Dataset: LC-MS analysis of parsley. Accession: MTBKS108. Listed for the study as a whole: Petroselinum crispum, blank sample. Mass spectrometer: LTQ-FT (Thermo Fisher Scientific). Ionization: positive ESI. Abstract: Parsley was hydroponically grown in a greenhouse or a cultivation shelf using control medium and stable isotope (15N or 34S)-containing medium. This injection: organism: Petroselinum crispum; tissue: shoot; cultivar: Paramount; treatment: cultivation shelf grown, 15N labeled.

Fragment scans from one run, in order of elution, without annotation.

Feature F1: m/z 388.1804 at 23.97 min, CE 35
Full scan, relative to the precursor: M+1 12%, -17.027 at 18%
208.7999;9999
325.0325;9013
370.7735;4765
162.9474;2912
145.0739;806
369.6729;676

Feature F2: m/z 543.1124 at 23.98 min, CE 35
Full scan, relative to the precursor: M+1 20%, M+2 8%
337.0128;9999
413.1525;6659
425.0526;1848
309.0387;1106
412.3358;1090
525.2645;970
233.0411;823
319.1316;595

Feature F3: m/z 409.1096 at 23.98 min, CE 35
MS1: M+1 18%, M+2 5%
391.1852;9999
211.1463;5873
393.3909;5214
291.1245;5092
399.6675;3820
390.2297;3376
247.0814;2719
347.0935;2607
379.4526;2409
319.1703;2032
304.9590;1774
364.1499;1643
333.3008;1545
397.4470;1539

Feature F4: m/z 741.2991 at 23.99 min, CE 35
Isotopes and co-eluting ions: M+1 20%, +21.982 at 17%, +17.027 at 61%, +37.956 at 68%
722.9487;9999
458.7387;7655
371.3189;6059
589.3376;5781
365.2628;5610
705.6777;3947
424.2430;3630
558.8898;3508
532.8475;2527
694.9025;2335
595.4330;2097
535.6188;1854
410.9421;1722
591.3576;1393

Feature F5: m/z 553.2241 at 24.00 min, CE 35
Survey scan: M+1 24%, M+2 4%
182.9852;9999
165.0962;1451

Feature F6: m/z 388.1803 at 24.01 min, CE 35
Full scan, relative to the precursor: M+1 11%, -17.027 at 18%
208.8357;9999
325.0509;6967
370.2939;3344
162.9563;2502
370.9608;2502
144.9335;698
369.0097;671
324.3962;596

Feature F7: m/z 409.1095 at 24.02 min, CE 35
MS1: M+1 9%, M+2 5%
291.0123;9999
391.1090;4135
399.4422;3396
211.0224;2863
390.0739;1592
247.1663;1553
400.2778;1506
393.3702;1461
347.1974;1326
363.2177;1300
364.9796;1187
403.4579;1022
370.2864;918
261.0936;906

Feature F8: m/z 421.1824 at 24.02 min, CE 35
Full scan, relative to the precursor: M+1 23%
182.9914;9999
164.9547;1670
137.1062;820

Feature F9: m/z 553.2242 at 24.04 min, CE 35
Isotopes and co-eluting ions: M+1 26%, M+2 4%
183.0144;9999
165.0413;1582

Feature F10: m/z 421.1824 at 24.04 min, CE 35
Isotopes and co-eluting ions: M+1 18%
182.9945;9999
165.0261;1032
137.0191;752

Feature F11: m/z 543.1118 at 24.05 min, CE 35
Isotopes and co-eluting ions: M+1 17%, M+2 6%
337.0833;9999
413.0974;7802
425.0839;1742
336.1865;1171
525.2352;1119
309.1495;1038
412.1022;870
233.0568;616
319.0884;413

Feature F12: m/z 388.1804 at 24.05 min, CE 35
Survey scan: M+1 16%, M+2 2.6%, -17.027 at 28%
208.9493;9999
325.0590;4467
370.3223;4079
162.9798;2436
370.9878;2015
144.9744;840
368.9906;596
184.0048;578

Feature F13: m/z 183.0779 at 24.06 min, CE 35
164.9777;9999
137.0421;2369

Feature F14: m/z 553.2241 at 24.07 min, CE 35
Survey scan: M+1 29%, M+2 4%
183.0179;9999
165.0587;1594

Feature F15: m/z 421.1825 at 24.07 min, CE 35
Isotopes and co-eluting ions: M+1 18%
182.9844;9999
165.0554;1299
137.0899;679

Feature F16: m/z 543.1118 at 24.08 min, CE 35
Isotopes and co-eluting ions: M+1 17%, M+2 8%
337.0747;9999
413.1462;6840
412.2734;1418
425.1279;1257
336.2164;1196
309.1492;1194
525.2984;1123
233.0451;705
319.0615;503

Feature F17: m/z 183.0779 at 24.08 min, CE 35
164.9859;9999
136.9967;2510

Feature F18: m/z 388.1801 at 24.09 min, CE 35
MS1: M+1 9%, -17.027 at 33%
208.8817;9999
325.0297;7563
162.8958;2881
187.0646;732
144.9726;573
203.1117;563
355.7527;471
225.9968;458
358.1705;424

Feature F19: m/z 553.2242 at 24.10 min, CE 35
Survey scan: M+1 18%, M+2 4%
183.1020;9999
165.0604;1843
238.9750;527
370.8715;527

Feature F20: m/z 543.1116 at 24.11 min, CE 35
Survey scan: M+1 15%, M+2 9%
336.9846;9999
413.1262;6122
412.3709;1141
309.0629;898
425.2208;882
525.3521;835
233.1188;475
319.2166;435

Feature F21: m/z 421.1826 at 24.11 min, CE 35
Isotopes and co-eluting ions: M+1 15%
182.9827;9999
165.0116;1140
137.0602;662

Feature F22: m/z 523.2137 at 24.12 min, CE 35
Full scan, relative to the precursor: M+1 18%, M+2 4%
182.9832;9999
165.0742;1880
391.2535;1838
505.1784;429
361.0233;409

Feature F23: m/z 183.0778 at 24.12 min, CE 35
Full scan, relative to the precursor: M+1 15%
164.9629;9999
137.0083;2392

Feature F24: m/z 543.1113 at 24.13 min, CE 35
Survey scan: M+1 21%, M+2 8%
337.0988;9999
413.1504;6191
412.2379;1258
308.9941;1174
525.3356;978
336.1932;899
425.0536;753
233.0869;680
319.1494;496

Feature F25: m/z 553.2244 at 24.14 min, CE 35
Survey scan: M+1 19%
183.0525;9999
164.9496;1880
238.9695;1684
208.9790;732
370.8729;630

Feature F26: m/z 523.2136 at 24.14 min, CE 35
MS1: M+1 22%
183.0089;9999
391.1697;2137
165.0658;1654
315.1978;412

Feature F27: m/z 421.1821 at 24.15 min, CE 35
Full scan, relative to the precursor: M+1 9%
182.9632;9999
164.9658;1029
136.9811;496
403.1580;485
316.9141;453

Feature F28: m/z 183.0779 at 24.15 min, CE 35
164.9811;9999
137.0202;2408
141.9046;441

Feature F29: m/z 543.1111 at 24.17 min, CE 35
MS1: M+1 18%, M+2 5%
337.0591;9999
412.9822;8622
309.0446;1340
336.2659;1202
525.3367;1173
233.0958;696
425.0899;542
319.1537;492

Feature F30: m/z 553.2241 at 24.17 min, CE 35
183.0690;9999
238.8811;1799
370.8302;1616
165.0264;1158
208.9933;671
535.2986;454

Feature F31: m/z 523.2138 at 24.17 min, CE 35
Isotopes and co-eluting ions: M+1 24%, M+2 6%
183.0066;9999
391.2584;3044
164.9845;1068
505.3386;533

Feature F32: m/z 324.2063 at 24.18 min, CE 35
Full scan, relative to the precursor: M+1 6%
268.1874;9999

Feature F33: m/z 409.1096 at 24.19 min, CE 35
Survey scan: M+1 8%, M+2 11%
391.1650;9999
291.0815;6035
247.1135;3447
399.4429;3152
211.1735;2614
390.4373;1832
332.8835;1794
363.2579;1678
305.2449;1634
212.1164;1438
365.0260;1421
397.0752;1321
349.3853;1175
379.1572;1044

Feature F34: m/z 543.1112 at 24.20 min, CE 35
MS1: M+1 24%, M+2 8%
337.0745;9999
413.1223;7406
412.2832;1579
336.2120;1494
525.3648;1225
309.1132;1085
233.0319;643
319.1239;548

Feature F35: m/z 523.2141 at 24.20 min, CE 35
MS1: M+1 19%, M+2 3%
183.0821;9999
505.0322;1576
391.1971;1434
165.0729;1420
419.2068;597

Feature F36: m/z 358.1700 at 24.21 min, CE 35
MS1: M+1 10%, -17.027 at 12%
151.0031;9999
295.1106;4448
312.8466;1861
258.8825;1304
109.9709;798
208.9149;677
272.1143;551
314.3087;543

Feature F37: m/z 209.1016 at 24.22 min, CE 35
162.9220;9999
191.0467;3186
167.0664;1544
168.0594;1400
181.0568;1033
192.9890;948
111.0030;420
148.9972;417

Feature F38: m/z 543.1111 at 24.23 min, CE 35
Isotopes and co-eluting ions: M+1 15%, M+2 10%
337.0735;9999
413.1209;7123
412.4138;1390
309.0323;1346
525.3322;1163
336.2565;1095
233.1226;776
319.1158;481

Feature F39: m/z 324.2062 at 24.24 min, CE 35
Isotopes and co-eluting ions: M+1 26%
268.1515;9999

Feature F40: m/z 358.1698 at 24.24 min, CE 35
151.0754;9999
294.8587;5512
339.9320;2428
313.1221;1659
110.0388;893
208.7864;796
312.3447;472

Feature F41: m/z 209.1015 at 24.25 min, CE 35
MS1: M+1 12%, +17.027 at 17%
162.9747;9999
190.9927;5048
167.9218;2457
167.0080;2326
181.0329;1555
192.9080;1122
144.9363;947
111.0293;721
177.0894;643
165.0405;503
153.1180;444

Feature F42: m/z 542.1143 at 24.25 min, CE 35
412.0404;9999
336.0129;9647
337.0713;6928
413.2045;2456
524.3324;1788
308.1364;1452
309.1588;843
523.3115;657
233.0330;604
232.0948;480

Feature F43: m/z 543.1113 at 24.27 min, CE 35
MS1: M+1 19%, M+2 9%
337.0817;9999
413.0974;7953
309.0447;1207
336.2538;1116
525.2990;1047
412.0773;959
233.0721;715
319.2129;416

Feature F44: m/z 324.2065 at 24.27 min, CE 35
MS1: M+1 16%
268.1565;9999

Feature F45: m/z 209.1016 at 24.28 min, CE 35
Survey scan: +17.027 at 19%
162.9863;9999
190.9794;3886
167.1148;2798
181.0503;2123
168.0044;1858
193.0130;1661
111.0058;779
144.9755;602
165.0844;514
149.0473;459
152.9764;417

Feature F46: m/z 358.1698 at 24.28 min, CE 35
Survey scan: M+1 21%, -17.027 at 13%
151.0942;9999
294.9495;4472
340.0001;2264
312.9302;1311
208.9143;848
294.2076;750
109.9523;691
258.9601;687

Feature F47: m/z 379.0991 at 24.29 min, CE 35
361.2406;9999
180.7774;2966
231.2011;1736
137.0248;1666
333.2353;1628
289.0672;1498
265.0390;1485
260.7470;1438
247.1664;1219
335.4017;1110
149.0325;1078
182.0493;978
279.0870;925
263.1356;872

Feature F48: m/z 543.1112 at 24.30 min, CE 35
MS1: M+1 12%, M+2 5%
337.0818;9999
413.0936;7157
309.0207;1400
336.2253;1343
525.3240;1078
412.0901;1016
232.9452;725
319.1399;578

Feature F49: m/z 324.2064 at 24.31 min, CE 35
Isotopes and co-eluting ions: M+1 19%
268.1901;9999

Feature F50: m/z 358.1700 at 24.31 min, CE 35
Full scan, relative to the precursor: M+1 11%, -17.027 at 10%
150.9934;9999
294.9183;4062
313.0330;1586
258.8641;959
208.9663;698
339.3752;693

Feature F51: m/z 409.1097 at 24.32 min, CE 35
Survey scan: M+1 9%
390.8992;9999
211.1631;6957
400.3288;4480
291.1555;3405
247.1448;2634
399.2255;2522
363.2758;2246
277.0746;2169
304.8677;2054
365.1447;1810
212.0901;1579
288.8613;1570
373.1249;1379
261.0406;1113

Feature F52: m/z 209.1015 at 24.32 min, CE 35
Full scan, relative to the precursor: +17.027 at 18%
163.0083;9999
191.0104;4443
166.9230;2464
181.1049;1658
167.8404;1478
192.9569;1160
111.0786;1086
165.0407;608
145.0160;464

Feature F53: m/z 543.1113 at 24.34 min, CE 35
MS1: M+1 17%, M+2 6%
337.0548;9999
413.0736;7724
336.1913;1456
309.2057;1247
412.0890;1173
525.2427;1160
233.0351;728
319.2191;494

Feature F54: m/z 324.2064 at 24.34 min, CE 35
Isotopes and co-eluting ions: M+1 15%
268.1380;9999

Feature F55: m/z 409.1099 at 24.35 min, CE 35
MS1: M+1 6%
391.2272;9999
211.0829;9384
390.2581;5776
246.9678;3674
212.0554;3120
399.4342;3088
277.1417;2788
373.1941;2746
278.1704;2441
131.0600;2405
365.1587;2390
333.0937;2268
362.9768;2010
291.0970;1913

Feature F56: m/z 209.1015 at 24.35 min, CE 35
162.9100;9999
191.1202;4846
167.0720;3774
181.0496;2578
167.9740;1435
111.0080;1163
193.0285;807
164.9557;578
144.8506;476

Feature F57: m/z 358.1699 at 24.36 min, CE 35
150.9852;9999
294.9695;3037
312.8277;1495
258.9175;893
208.8139;590
294.3263;459

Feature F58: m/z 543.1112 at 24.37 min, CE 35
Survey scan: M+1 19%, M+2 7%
337.0608;9999
413.0959;7348
336.2379;1377
308.9993;1142
525.2590;1119
412.0894;1097
233.0401;812
319.2234;589

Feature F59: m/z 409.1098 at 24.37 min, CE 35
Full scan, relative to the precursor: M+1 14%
391.1115;9999
211.1202;3630
247.0073;2004
277.0844;1820
212.1389;1798
293.2199;1421
363.1849;1293
229.0527;1226
345.1890;1136
291.0260;1033
278.0812;945
397.7932;884
198.9853;879
314.2067;826

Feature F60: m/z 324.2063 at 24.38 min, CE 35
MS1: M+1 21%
268.1562;9999

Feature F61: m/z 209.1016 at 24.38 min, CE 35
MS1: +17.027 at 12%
162.8804;9999
190.9970;4946
167.0031;3908
181.0733;2496
167.9230;1647
193.0716;1487
111.0257;1221
145.0374;644
165.0910;421
177.0733;419
149.0681;409

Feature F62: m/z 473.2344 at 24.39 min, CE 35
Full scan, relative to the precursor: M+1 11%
265.1599;9999
455.2364;9071
463.9207;5952
133.0703;4655
340.8073;3991
294.8817;3293
259.1516;2030
466.7100;2010
427.2526;1825
369.2037;1432
164.9709;1377
175.2101;1297
385.3604;1239
178.9032;1196

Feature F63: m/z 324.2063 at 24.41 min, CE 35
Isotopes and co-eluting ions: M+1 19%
268.1633;9999

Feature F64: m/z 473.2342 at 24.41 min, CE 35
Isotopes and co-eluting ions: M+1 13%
265.1183;9999
455.2332;6254
258.8821;3525
295.0023;3479
427.2426;2474
340.6940;2313
391.1185;1708
175.0256;1477
197.0863;1144
437.3431;1140
368.1740;1106
463.3932;1095
258.0449;1075
366.7124;1030

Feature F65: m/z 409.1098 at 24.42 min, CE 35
391.1670;9999
211.0275;5346
363.1931;3740
212.1021;2347
390.3621;2107
373.4049;2081
323.8878;1961
303.1066;1922
399.9782;1848
247.0803;1649
291.1674;1556
305.0334;1333
349.1138;1107
261.0930;1106

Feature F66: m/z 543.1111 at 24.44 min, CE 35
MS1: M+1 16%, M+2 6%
337.1087;9999
413.0945;6801
525.3094;1276
412.2312;1244
309.1411;1196
233.0344;664
336.0023;640
319.0652;475

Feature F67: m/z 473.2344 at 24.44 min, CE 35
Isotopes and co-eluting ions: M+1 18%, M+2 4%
265.1982;9999
455.1136;7387
294.9749;4738
133.1021;2954
339.1908;2015
340.9108;1968
313.2536;1446
461.5034;1328
368.7383;1257
408.8580;1194
175.1508;1178
427.2970;1147
367.0167;969
274.9738;922

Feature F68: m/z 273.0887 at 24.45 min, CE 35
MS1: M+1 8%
140.9361;9999

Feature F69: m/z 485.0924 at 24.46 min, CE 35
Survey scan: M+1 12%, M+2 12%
355.1496;9999
354.3166;1213
467.2401;714

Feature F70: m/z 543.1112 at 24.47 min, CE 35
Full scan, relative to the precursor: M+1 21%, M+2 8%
337.0732;9999
413.1030;6806
412.3283;1561
525.2359;1390
309.1579;1116
336.2569;1066
232.9925;781
319.1453;638

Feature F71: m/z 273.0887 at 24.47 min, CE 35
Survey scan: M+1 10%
140.9254;9999

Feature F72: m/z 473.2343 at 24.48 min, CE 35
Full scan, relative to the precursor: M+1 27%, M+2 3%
265.0640;9999
455.2712;2829
340.8023;2323
295.1620;2109
174.9663;1988
133.0309;1892
427.1233;1299
259.0110;1058
463.7350;847
275.0649;798
313.0894;686
343.1565;525
365.1927;495
215.1968;493

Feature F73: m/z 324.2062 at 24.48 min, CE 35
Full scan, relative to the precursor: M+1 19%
268.1447;9999

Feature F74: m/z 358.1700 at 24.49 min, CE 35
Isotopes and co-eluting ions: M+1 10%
150.9915;9999
294.8420;3845
339.8157;1809
312.9438;1683
258.8792;1156
132.8885;489
195.0695;442
208.9122;400

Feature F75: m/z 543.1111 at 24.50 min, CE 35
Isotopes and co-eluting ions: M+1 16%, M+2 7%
337.0835;9999
413.0925;7475
525.0497;1434
412.1970;1345
336.1919;1296
309.1741;1008
233.0284;752
319.0651;489

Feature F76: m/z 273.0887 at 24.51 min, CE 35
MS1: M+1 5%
140.9661;9999

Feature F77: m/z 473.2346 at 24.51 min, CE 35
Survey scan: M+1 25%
265.2156;9999
455.2315;4243
175.2233;3269
295.1686;2727
258.7241;2179
133.0417;1716
454.1088;1291
368.1847;967
341.1526;935
320.8133;900
294.3423;869
427.2780;784
368.8346;770
325.1318;728

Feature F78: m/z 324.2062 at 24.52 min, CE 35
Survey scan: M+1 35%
268.1983;9999

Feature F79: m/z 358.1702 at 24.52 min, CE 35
151.0105;9999
295.1011;3322
313.1035;1338
258.9511;868
195.0677;858
208.9157;630
161.1122;604
133.1115;469
314.3349;448
312.3749;444

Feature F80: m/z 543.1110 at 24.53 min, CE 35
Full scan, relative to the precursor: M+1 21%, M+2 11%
336.9735;9999
413.1155;6518
309.0788;1019
525.2767;1006
412.0843;842
233.0366;616
319.1742;458

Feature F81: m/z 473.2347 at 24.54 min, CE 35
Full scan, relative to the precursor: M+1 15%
265.0833;9999
294.9050;3320
455.2881;2098
258.8621;1672
133.0163;1588
258.2358;1300
427.0675;1057
341.0945;1023
175.2037;724
397.1897;665
454.5405;616
311.1366;462

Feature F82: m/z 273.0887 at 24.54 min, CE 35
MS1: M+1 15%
140.9514;9999

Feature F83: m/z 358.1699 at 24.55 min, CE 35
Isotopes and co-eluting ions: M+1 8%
151.0015;9999
294.8747;3408
160.9814;1468
313.0416;1185
195.0447;1063
177.1053;923
339.2983;900
209.0651;870
312.3675;561
132.9812;551
314.3806;425

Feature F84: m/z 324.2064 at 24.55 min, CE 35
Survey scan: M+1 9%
268.2105;9999

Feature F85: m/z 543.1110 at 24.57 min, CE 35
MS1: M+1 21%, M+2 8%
337.0941;9999
413.1184;6943
412.2883;1243
525.2894;1082
309.1454;1037
336.2458;1022
233.0561;779
319.1404;504

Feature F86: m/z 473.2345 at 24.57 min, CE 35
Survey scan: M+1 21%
265.2263;9999
294.9634;4116
455.3456;2663
340.9560;2546
258.9556;1916
133.0463;1477
258.1501;952
454.3076;871
414.8164;696
427.1751;684
175.0923;614
311.1359;595
269.0436;594
276.8751;560

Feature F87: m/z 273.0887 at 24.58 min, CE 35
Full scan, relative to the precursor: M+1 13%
140.9804;9999

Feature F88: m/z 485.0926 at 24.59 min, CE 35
355.0997;9999
354.3859;1299
467.2153;794

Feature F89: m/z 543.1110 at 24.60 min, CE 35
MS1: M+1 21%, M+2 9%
336.9788;9999
413.1210;6074
412.3121;1232
308.9661;1083
525.2337;1037
233.0854;567
319.0468;479

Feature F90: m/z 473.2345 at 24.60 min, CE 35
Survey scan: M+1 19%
265.2194;9999
295.1544;2885
132.9490;1964
340.9900;1861
455.1502;1495
427.2033;1351
454.4155;1111
209.0000;808
340.1640;674
259.1986;662
175.0372;570
351.3557;422
389.3810;400

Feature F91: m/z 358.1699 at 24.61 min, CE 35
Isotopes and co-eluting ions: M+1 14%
151.1029;9999
294.9537;5649
161.0073;3742
195.0424;3452
208.9707;2221
258.7205;2156
177.0283;2085
339.3294;1943
313.1111;1559
196.1460;876
294.2357;865
133.0293;803
162.0395;782
210.1039;741
